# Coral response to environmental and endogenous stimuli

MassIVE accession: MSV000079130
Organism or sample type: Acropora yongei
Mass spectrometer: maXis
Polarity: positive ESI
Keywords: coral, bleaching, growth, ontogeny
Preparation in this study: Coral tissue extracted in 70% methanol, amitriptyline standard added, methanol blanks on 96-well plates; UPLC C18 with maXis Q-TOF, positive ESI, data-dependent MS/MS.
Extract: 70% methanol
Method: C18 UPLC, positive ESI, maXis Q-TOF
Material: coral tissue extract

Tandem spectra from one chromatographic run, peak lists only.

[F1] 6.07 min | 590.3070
mzs = { 97.072,104.106,105.108,106.079,123.045,123.079,133.098,146.982,176.991,184.073,207.990,245.190,286.152,325.128,337.166,367.210,368.206,385.279,385.326,405.291,407.255,407.670,415.852,463.182,487.208,488.237,503.176,505.232,525.269,531.245,531.326,532.253,533.254,534.263,551.308,582.836 };
intensities = { 31,379,31,36,33,34,31,102,30,117,30,28,28,30,30,37,30,108,35,52,118,31,34,30,64,53,29,28,29,1000,33,374,51,43,30,30 };

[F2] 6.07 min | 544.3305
mzs = { 83.904,95.004,95.090,104.031,104.107,125.006,135.114,146.979,156.027,160.070,181.027,184.073,185.075,197.081,202.159,208.073,213.171,217.117,231.101,237.921,240.106,251.134,258.110,258.956,259.108,263.078,269.185,361.271,424.471,432.480,439.236,483.256,484.268,527.330,538.275,544.336 };
intensities = { 28,31,33,33,175,35,39,33,30,37,35,1000,47,26,27,26,32,27,25,27,31,30,63,26,56,25,31,26,27,34,33,53,25,25,25,131 };

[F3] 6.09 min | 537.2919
mzs = { 104.111,105.073,108.090,121.102,172.037,173.128,189.127,197.137,225.075,234.134,235.136,235.157,276.128,286.219,296.917,302.079,303.146,307.269,337.210,349.203,351.173,354.122,354.882,363.266,368.202,369.112,371.256,375.235,401.198,431.239,447.364,455.347,457.315,460.282,469.232,502.006 };
intensities = { 675,753,727,792,624,727,662,935,688,649,662,649,961,727,662,766,662,688,662,662,662,636,766,740,871,688,714,727,1000,831,766,662,714,649,649,636 };

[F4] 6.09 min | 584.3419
mzs = { 104.107,106.065,137.113,185.041,212.097,279.186,293.170,301.174,325.272,343.204,345.194,363.243,367.192,378.140,385.268,390.224,420.230,425.264,426.286,464.017,481.253,482.247,489.312,497.293,505.204,525.281,526.283,527.295,529.030,529.735,531.250,532.262,550.328,562.387,564.386,581.439 };
intensities = { 85,65,60,51,66,71,60,59,63,56,51,56,113,62,86,61,56,93,89,59,154,60,60,54,50,1000,323,91,54,66,91,58,75,91,59,53 };

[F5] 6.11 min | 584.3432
mzs = { 123.043,169.087,185.063,198.090,198.979,203.108,219.095,221.118,265.141,268.000,321.167,321.200,334.893,335.261,353.201,365.073,385.216,385.259,401.808,415.174,418.115,433.838,444.254,455.797,481.246,482.245,484.779,500.223,513.297,519.156,525.281,526.284,527.284,528.297,536.927,537.300 };
intensities = { 116,136,144,146,139,149,146,141,165,126,116,149,129,129,144,152,131,129,136,136,129,159,134,152,126,182,121,167,144,126,1000,419,154,121,126,126 };

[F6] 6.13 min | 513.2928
mzs = { 123.043,125.007,146.984,150.870,153.095,178.982,201.079,203.059,209.116,239.209,253.112,260.071,289.181,295.115,295.153,309.173,320.159,339.131,341.157,345.201,351.247,354.196,361.216,369.138,374.853,381.177,388.837,409.226,415.170,421.254,421.843,437.239,441.252,449.496,511.265,511.400 };
intensities = { 726,754,535,617,644,466,658,822,521,740,754,658,808,699,480,767,480,850,1000,603,795,370,986,370,617,699,384,425,726,576,603,617,548,726,507,411 };

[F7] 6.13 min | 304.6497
mzs = { 98.974,109.031,112.990,121.105,123.078,125.001,133.065,133.102,139.108,147.049,147.117,150.037,158.177,162.948,163.042,166.066,167.049,181.026,184.071,185.093,192.958,206.082,210.977,212.238,213.243,217.070,218.933,219.095,233.120,239.092,240.098,246.054,265.098,275.190 };
intensities = { 305,195,201,233,233,692,214,170,186,211,170,186,217,198,173,220,374,318,701,176,280,182,195,465,211,182,167,195,230,204,1000,217,192,167 };

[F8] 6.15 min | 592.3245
mzs = { 104.106,107.076,111.121,117.065,125.092,146.983,165.085,206.051,207.994,219.014,220.962,233.145,265.126,268.905,293.133,359.219,371.203,380.859,381.197,387.287,388.294,391.264,397.239,401.283,405.301,409.267,410.271,410.323,455.794,464.838,531.245,533.265,534.259,535.275,554.287,592.331 };
intensities = { 109,105,98,105,104,1000,104,92,235,137,100,111,104,105,100,119,100,98,92,330,164,107,96,130,151,247,164,92,115,94,456,644,211,181,96,396 };

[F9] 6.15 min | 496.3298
mzs = { 104.106,112.988,119.091,122.105,124.993,125.016,139.001,184.073,185.081,189.013,191.175,229.049,231.222,231.292,233.081,263.162,281.175,284.932,292.874,295.155,298.893,299.943,313.276,314.290,321.194,323.151,349.197,354.820,361.227,393.867,399.209,430.203,433.176,463.283,468.225,496.325 };
intensities = { 70,56,54,68,81,56,69,1000,110,60,72,80,99,55,67,67,65,56,76,108,63,55,135,60,69,93,68,57,56,56,76,103,56,59,56,61 };

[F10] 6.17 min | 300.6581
mzs = { 91.056,104.108,105.002,110.106,112.954,117.069,131.085,133.096,143.088,144.067,146.093,154.084,158.992,161.009,163.099,169.015,173.928,175.145,176.115,184.082,209.042,213.043,216.059,216.128,217.050,228.753,231.017,232.941,234.134,240.952,241.932,243.141,248.938,259.104,285.160,294.115 };
intensities = { 276,1000,350,301,374,294,706,362,368,319,307,405,331,276,411,399,472,319,313,282,276,356,344,325,380,294,337,417,393,380,399,386,337,380,337,288 };

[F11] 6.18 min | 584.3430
mzs = { 104.109,175.952,191.060,207.073,223.141,297.123,300.674,302.032,303.888,308.709,319.231,363.191,367.180,369.908,373.111,411.235,415.228,417.250,425.271,431.877,451.022,459.268,481.260,481.338,482.267,483.270,505.218,524.286,525.283,525.339,526.283,526.375,527.277,569.358,582.309,582.429 };
intensities = { 45,59,70,41,62,55,61,42,41,40,49,71,40,59,41,52,45,50,91,42,45,53,200,48,48,45,43,58,1000,83,389,58,109,83,43,57 };

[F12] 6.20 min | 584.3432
mzs = { 107.970,124.119,129.103,146.980,150.126,159.113,165.085,184.077,191.189,200.138,207.061,223.156,234.130,237.112,251.125,251.172,279.190,293.157,339.249,357.035,369.196,370.877,382.970,414.490,425.276,431.207,454.278,481.250,482.072,491.217,518.307,525.282,526.284,527.292,533.269,547.341 };
intensities = { 116,106,161,101,96,125,118,137,128,130,106,166,94,130,116,94,140,96,123,130,123,104,106,101,113,94,108,149,118,133,96,1000,171,104,99,116 };

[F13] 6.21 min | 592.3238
mzs = { 104.106,145.101,146.989,153.091,176.994,192.076,207.996,208.025,219.137,270.005,295.152,302.077,307.151,318.070,323.133,325.161,370.188,387.285,388.313,409.263,412.818,415.220,466.134,467.855,489.234,490.242,507.251,508.248,529.273,529.864,533.260,534.152,534.273,534.339,535.258,535.270 };
intensities = { 498,82,87,82,82,84,213,79,87,78,85,94,105,93,78,78,93,139,84,124,78,78,90,82,294,78,192,99,82,82,1000,84,534,82,106,106 };

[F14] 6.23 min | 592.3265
mzs = { 101.059,104.106,146.984,149.026,153.022,183.119,207.996,209.071,293.955,297.134,324.910,333.199,337.112,359.257,387.293,389.825,394.190,394.412,405.296,427.265,437.208,449.182,463.287,469.690,489.247,495.213,496.335,507.249,515.302,518.329,532.259,533.258,534.261,535.270,536.920,590.367 };
intensities = { 98,179,335,112,91,120,140,91,126,91,98,94,118,96,98,134,108,138,110,154,108,96,102,98,110,108,102,218,94,98,116,1000,360,134,91,134 };

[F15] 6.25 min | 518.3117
mzs = { 104.107,104.129,105.109,106.117,107.970,123.074,139.144,146.982,157.083,176.991,240.103,243.290,244.988,286.085,289.106,313.275,319.228,323.104,333.202,335.251,347.183,360.253,378.171,415.216,416.238,456.737,457.154,459.247,459.374,459.869,460.250,460.543,461.251,478.338,499.317,518.317 };
intensities = { 583,42,37,33,27,24,41,185,38,33,27,25,25,35,28,99,31,26,34,38,31,27,35,62,31,34,25,1000,38,40,206,24,25,26,26,49 };

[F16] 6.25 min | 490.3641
mzs = { 104.106,115.009,121.102,123.116,132.102,150.135,178.112,179.104,195.007,226.076,228.913,237.216,238.044,239.240,265.099,276.906,277.191,292.901,303.222,342.269,349.256,354.111,354.842,359.106,365.116,368.187,379.264,385.268,390.217,401.255,417.371,431.169,431.234,431.281,449.274,488.318 };
intensities = { 1000,147,104,109,489,139,118,144,144,114,130,111,111,121,139,130,116,128,135,111,135,139,121,154,116,125,130,132,161,111,111,114,154,220,106,111 };

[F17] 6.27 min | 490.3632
mzs = { 104.104,127.076,132.106,133.098,135.008,143.085,177.091,205.116,213.165,215.052,233.117,235.130,245.858,247.164,288.926,295.161,302.886,304.107,311.249,313.211,320.242,321.208,334.202,354.422,357.941,361.202,370.222,376.834,379.167,396.842,403.246,405.764,433.244,446.276,475.269,487.299 };
intensities = { 1000,329,852,336,383,409,396,302,282,295,302,429,450,315,309,302,389,322,282,282,342,295,289,356,329,450,369,557,429,403,369,396,302,376,309,356 };

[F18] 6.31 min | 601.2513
mzs = { 107.964,123.081,133.027,137.095,145.101,171.016,197.093,217.168,227.119,229.082,235.137,249.960,286.980,287.231,289.000,304.958,307.001,329.096,335.218,337.116,345.020,346.046,359.193,363.039,363.240,375.240,378.033,405.484,425.051,429.288,470.830,479.306,481.216,485.259,489.305,564.355 };
intensities = { 524,610,536,585,659,610,732,695,683,610,561,548,524,548,732,610,573,622,683,524,756,585,561,548,1000,695,536,585,561,707,707,597,573,646,548,659 };

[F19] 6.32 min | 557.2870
mzs = { 95.085,97.097,104.107,109.101,110.106,113.132,117.088,121.060,123.116,124.126,125.134,127.038,132.983,135.036,137.132,139.149,147.023,179.179,200.956,212.910,221.230,239.010,239.239,240.239,257.249,275.249,291.133,313.274,314.276,315.283,317.173,345.203,371.115,383.166,431.191,442.036 };
intensities = { 180,51,51,208,51,51,50,51,101,55,157,54,55,52,50,68,54,55,61,60,138,51,468,130,165,86,54,1000,172,103,55,62,53,57,54,51 };

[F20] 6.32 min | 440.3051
mzs = { 96.090,105.110,113.062,136.016,141.097,142.021,155.013,184.069,191.104,193.079,197.084,198.052,203.072,209.048,226.062,251.132,254.111,256.940,260.095,264.277,266.285,267.288,268.290,284.294,285.296,299.161,322.258,326.146,327.128,347.295,353.131,364.272,366.155,383.785,416.178,421.288 };
intensities = { 70,55,67,50,55,47,118,60,45,54,48,55,56,81,46,51,63,53,49,53,1000,360,45,187,104,48,50,55,49,44,51,53,63,64,45,55 };

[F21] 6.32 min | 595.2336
mzs = { 153.054,155.008,201.009,221.119,240.968,241.073,246.983,254.064,264.987,269.006,279.167,282.976,284.989,302.001,323.187,331.233,339.008,341.136,346.294,357.021,360.020,370.226,375.026,387.239,391.241,413.333,415.297,450.212,482.361,489.063,500.804,534.249,535.215,560.112,561.158,593.348 };
intensities = { 633,480,500,643,541,592,653,541,673,490,530,622,694,663,561,704,612,816,480,612,541,888,1000,572,582,520,480,530,612,694,714,520,551,530,490,551 };

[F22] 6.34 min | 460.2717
mzs = { 98.973,120.967,121.067,136.934,145.999,156.041,176.992,177.996,195.006,210.973,228.981,234.911,240.199,266.283,276.890,279.130,294.959,312.944,319.260,327.167,337.267,338.271,346.966,384.202,399.227,400.227,402.300,403.276,407.225,417.239,418.241,419.244,420.317,423.280,452.114,453.295 };
intensities = { 40,70,43,37,118,42,652,36,66,42,37,45,39,68,39,43,36,43,39,48,114,88,39,43,186,56,42,38,41,1000,300,101,46,37,36,41 };

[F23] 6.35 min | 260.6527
mzs = { 59.061,104.107,112.992,118.921,119.924,122.984,130.028,135.923,136.931,139.031,140.922,154.944,159.120,162.947,167.049,172.953,174.946,180.957,184.078,192.959,196.964,197.109,198.968,200.929,201.069,204.988,207.133,210.969,211.970,214.993,221.140,228.973,228.990,254.991,258.281,259.145 };
intensities = { 89,205,306,365,108,109,104,200,1000,108,89,437,124,145,124,319,104,146,230,188,106,108,210,111,87,91,109,136,108,97,103,91,126,104,140,97 };

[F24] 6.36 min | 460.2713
mzs = { 120.967,122.970,128.956,135.124,145.997,158.977,176.992,177.995,179.000,192.954,195.001,216.986,238.902,266.289,272.936,276.956,285.291,290.936,291.955,300.101,319.263,331.153,337.269,338.276,399.224,403.246,417.238,418.243,419.244,420.235,420.855,433.198,433.267,439.307,451.218,453.235 };
intensities = { 117,23,26,21,62,25,539,48,23,38,125,26,21,93,23,25,22,24,28,27,34,21,92,60,98,23,1000,270,55,21,25,36,23,24,23,23 };

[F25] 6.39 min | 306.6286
mzs = { 95.086,107.082,117.065,118.927,129.038,135.117,136.930,147.115,154.939,166.063,168.979,169.098,172.976,179.136,181.998,185.074,189.010,192.959,201.161,210.972,223.959,228.978,229.121,240.098,243.144,246.094,247.173,251.090,268.999,283.123,286.007,286.055,291.123 };
intensities = { 186,387,167,217,236,412,1000,280,528,223,164,217,176,204,201,201,173,579,204,299,264,582,182,217,201,170,170,192,195,170,598,164,182 };

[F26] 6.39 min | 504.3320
mzs = { 95.084,104.111,105.110,106.062,135.052,136.929,137.099,165.123,194.980,248.859,263.091,280.135,282.896,291.189,317.229,350.894,364.261,385.279,386.108,401.246,402.719,418.169,420.839,423.144,431.243,444.255,445.158,445.270,446.271,453.252,457.269,460.168,472.350,483.379,486.148,501.235 };
intensities = { 62,251,62,122,72,76,84,81,63,78,70,63,66,76,63,62,78,72,91,61,76,80,76,59,63,62,62,1000,191,72,85,58,75,58,61,59 };

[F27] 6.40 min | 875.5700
mzs = { 161.125,209.074,284.002,284.297,284.320,317.133,379.167,384.850,385.271,389.306,395.245,401.211,420.288,421.296,438.295,439.301,445.372,453.294,463.324,474.273,476.249,479.279,483.261,491.357,495.300,516.807,567.246,594.328,602.243,644.281,680.205,693.237,704.074,722.218,725.184,871.527 };
intensities = { 113,117,132,78,119,99,61,90,84,75,86,107,94,61,1000,448,78,73,94,82,98,80,99,65,63,78,96,84,92,71,88,90,73,90,96,98 };

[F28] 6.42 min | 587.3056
mzs = { 104.107,106.067,123.118,132.095,136.085,149.057,161.130,170.111,184.076,219.063,225.113,231.092,247.070,253.112,259.074,265.115,288.240,293.058,302.668,309.170,311.143,313.204,331.174,368.141,371.214,371.298,390.309,404.826,414.186,425.269,451.195,491.264,506.224,526.104,533.861,535.223 };
intensities = { 630,822,808,780,589,575,562,712,918,575,740,548,685,808,740,602,767,589,740,767,740,589,657,1000,740,589,726,630,726,575,548,562,780,548,986,671 };

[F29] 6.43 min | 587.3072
mzs = { 123.037,131.083,172.069,184.074,185.082,226.163,226.208,235.093,254.009,260.075,263.126,267.122,289.214,294.053,299.198,301.022,343.190,355.134,374.153,379.066,390.205,393.198,399.259,412.979,418.742,424.049,426.273,431.119,451.216,466.787,501.222,512.292,519.229,544.137,575.036,580.068 };
intensities = { 610,553,543,1000,438,524,590,410,553,419,571,505,410,524,505,562,553,571,476,629,581,400,562,390,438,505,543,553,390,381,495,448,467,524,390,448 };

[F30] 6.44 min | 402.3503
mzs = { 97.064,105.069,109.100,113.096,120.091,124.012,129.987,131.079,135.085,143.083,147.117,154.943,157.103,161.130,162.941,175.155,199.118,211.153,213.124,215.182,218.169,223.147,225.164,260.168,265.073,265.209,269.240,283.263,283.311,284.266,287.042,294.238,311.232,312.222,332.897,373.153 };
intensities = { 71,62,77,64,70,68,78,57,82,72,135,62,72,68,62,68,74,63,80,78,78,62,56,68,68,59,71,1000,63,409,66,63,80,71,57,57 };

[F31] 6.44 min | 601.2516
mzs = { 124.074,165.090,171.122,176.993,181.081,184.074,186.074,186.906,194.949,198.968,200.952,232.944,235.121,247.138,263.178,270.987,315.123,317.189,325.983,326.217,333.969,346.060,377.189,381.145,405.335,437.178,491.251,511.256,513.833,555.298,581.780,585.376,595.298,598.391,599.404,601.255 };
intensities = { 97,78,65,73,110,68,78,70,94,87,70,67,89,70,100,73,77,72,78,110,72,112,67,87,92,72,67,68,78,90,78,72,80,65,72,1000 };

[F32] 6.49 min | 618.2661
mzs = { 169.046,187.151,193.195,205.036,237.183,291.211,309.136,319.231,325.197,326.901,332.886,339.194,347.213,369.208,380.412,413.785,416.332,421.202,425.264,426.254,431.848,433.324,444.323,448.852,451.204,484.246,513.095,513.234,514.274,521.305,522.851,531.248,532.246,533.264,559.302,559.363 };
intensities = { 278,175,126,121,149,141,146,154,136,134,123,121,152,136,154,118,170,123,170,123,152,123,118,149,190,116,131,221,141,118,146,1000,329,224,118,129 };

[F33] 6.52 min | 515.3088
mzs = { 104.107,121.060,123.061,125.939,132.102,147.078,158.970,162.094,199.081,203.053,220.041,227.011,247.126,256.101,262.091,275.105,298.304,303.871,308.922,333.192,343.153,347.117,355.146,366.826,372.043,384.846,386.824,396.834,413.158,418.833,434.702,453.227,456.283,472.217,495.310,513.301 };
intensities = { 487,282,342,350,624,470,513,299,325,1000,496,444,692,607,461,513,402,350,385,402,299,436,316,325,333,282,444,291,376,419,325,342,393,453,282,684 };

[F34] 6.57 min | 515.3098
mzs = { 103.043,104.100,107.967,111.046,122.061,123.114,132.101,163.076,204.079,215.064,226.956,245.065,256.085,271.121,280.891,282.906,298.672,298.923,300.918,332.886,338.853,345.205,357.154,371.225,372.857,414.850,418.824,432.844,434.954,445.250,452.807,453.328,466.318,473.276,513.247,515.317 };
intensities = { 106,80,117,101,91,95,75,99,68,71,69,86,88,95,71,88,108,79,77,99,80,84,110,88,77,75,90,97,119,71,95,82,79,75,71,1000 };

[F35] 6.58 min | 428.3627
mzs = { 91.054,109.097,110.106,149.042,167.059,176.961,178.995,181.081,188.922,191.062,209.186,214.912,217.056,221.085,224.090,231.176,234.944,239.058,249.975,251.090,284.894,287.126,293.289,297.198,309.275,310.285,311.290,370.892,371.095,373.918,377.216,389.054,426.307 };
intensities = { 219,111,219,146,194,205,142,125,188,163,156,215,198,146,194,174,174,267,226,188,156,108,56,90,1000,406,160,101,205,94,146,149,142 };

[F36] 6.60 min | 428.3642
mzs = { 95.088,97.103,108.083,109.102,120.103,123.078,151.151,157.078,190.128,204.102,212.091,227.124,227.196,232.176,237.105,258.888,274.893,277.141,297.201,302.865,309.198,309.279,310.274,310.336,312.158,313.126,362.863,365.187,373.225,381.164,381.258,391.243,393.261,401.190,426.207,428.369 };
intensities = { 62,75,74,90,85,64,85,74,106,64,118,69,70,104,85,77,86,74,72,120,64,1000,238,78,70,77,64,78,82,74,94,91,66,80,70,62 };

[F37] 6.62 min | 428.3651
mzs = { 93.068,96.088,98.987,99.042,107.084,109.108,118.085,121.069,121.097,123.043,137.094,139.115,140.079,173.104,181.080,184.076,197.078,198.203,213.081,213.185,237.903,248.947,251.970,279.122,292.901,295.153,301.063,304.884,309.277,310.280,311.006,331.090,349.158,365.164,370.849,428.368 };
intensities = { 67,55,81,56,148,56,62,56,191,53,56,62,57,67,69,60,57,54,69,68,61,81,55,72,69,56,64,56,1000,243,54,57,62,55,61,66 };

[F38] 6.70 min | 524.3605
mzs = { 107.970,123.044,124.998,127.036,164.089,184.075,185.083,206.063,208.930,217.150,221.083,239.111,261.039,268.158,269.140,291.225,299.123,308.111,311.137,322.876,325.161,341.313,355.210,367.173,403.911,415.139,426.833,433.288,435.321,448.258,449.283,449.460,455.306,463.359,464.327,522.365 };
intensities = { 206,145,140,115,193,1000,298,97,127,140,145,94,137,117,92,97,125,102,117,107,125,168,117,89,97,122,145,117,84,94,135,153,142,127,97,109 };

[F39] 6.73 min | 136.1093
mzs = { 106.063,116.938,117.067,118.062,120.082,121.088,122.094,132.092,134.099,136.108 };
intensities = { 151,118,192,160,470,1000,177,166,183,311 };

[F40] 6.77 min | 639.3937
mzs = { 124.121,165.090,184.072,191.156,192.117,201.125,205.920,207.170,211.130,249.148,253.144,253.214,257.728,262.920,275.210,282.097,287.204,327.149,329.209,333.180,333.228,335.105,335.138,339.128,367.878,373.157,373.234,382.203,421.010,425.288,524.759,525.279,531.340,540.809,575.891,637.364 };
intensities = { 593,512,1000,884,733,500,582,512,523,593,500,523,988,465,605,593,570,767,488,593,477,570,535,465,582,616,686,477,628,512,570,616,582,582,733,547 };
